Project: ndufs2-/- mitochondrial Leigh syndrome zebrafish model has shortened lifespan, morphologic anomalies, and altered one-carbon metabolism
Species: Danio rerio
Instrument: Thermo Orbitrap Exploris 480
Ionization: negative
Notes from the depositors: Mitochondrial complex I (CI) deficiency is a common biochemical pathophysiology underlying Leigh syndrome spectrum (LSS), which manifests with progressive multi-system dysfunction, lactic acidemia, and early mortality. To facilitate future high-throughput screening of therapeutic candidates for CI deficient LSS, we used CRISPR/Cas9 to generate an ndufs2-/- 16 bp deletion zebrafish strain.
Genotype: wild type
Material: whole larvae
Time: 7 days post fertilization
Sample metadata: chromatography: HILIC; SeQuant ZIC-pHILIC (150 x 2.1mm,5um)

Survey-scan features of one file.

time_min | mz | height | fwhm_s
0.87 | 847.562 | 2.5e6 | 10
0.87 | 775.551 | 2.2e6 | 13
0.89 | 311.169 | 2.1e8 | 16
0.89 | 400.307 | 5.5e7 | 10
0.89 | 372.276 | 4.8e7 | 11
0.89 | 329.249 | 4.4e7 | 19
0.89 | 365.247 | 4.3e7 | 17
0.89 | 301.218 | 2.1e7 | 6
0.89 | 762.509 | 1.0e7 | 16
0.89 | 390.295 | 9.3e6 | 19
0.89 | 746.515 | 9.1e6 | 11
0.89 | 790.541 | 6.2e6 | 19
0.89 | 283.244 | 6.1e6 | 21
0.89 | 331.265 | 5.9e6 | 11
0.89 | 834.510 | 5.6e6 | 10
0.89 | 309.175 | 4.5e6 | 14
0.89 | 327.240 | 4.5e6 | 20
0.89 | 327.227 | 4.3e6 | 14
0.89 | 203.057 | 3.6e6 | 57
0.89 | 279.164 | 3.2e6 | 11
0.89 | 305.249 | 3.1e6 | 21
0.92 | 327.242 | 2.6e6 | 10
0.94 | 265.148 | 3.4e7 | 14
0.94 | 364.213 | 2.3e6 | 20
0.96 | 327.234 | 6.3e8 | 21
0.96 | 328.237 | 1.6e8 | 20
0.96 | 297.154 | 8.7e7 | 16
0.96 | 283.265 | 7.7e7 | 27
0.96 | 281.249 | 7.5e7 | 22
0.96 | 303.234 | 4.8e7 | 6
0.96 | 389.291 | 4.4e7 | 11
0.96 | 307.265 | 4.2e6 | 19
0.96 | 313.176 | 3.6e6 | 13
0.96 | 309.154 | 2.8e6 | 14
0.96 | 321.244 | 2.6e6 | 17
0.96 | 307.156 | 2.5e6 | 10
0.96 | 309.280 | 2.3e6 | 20
0.96 | 524.306 | 2.3e6 | 13
0.96 | 358.206 | 2.2e6 | 10
0.99 | 302.221 | 7.9e6 | 20
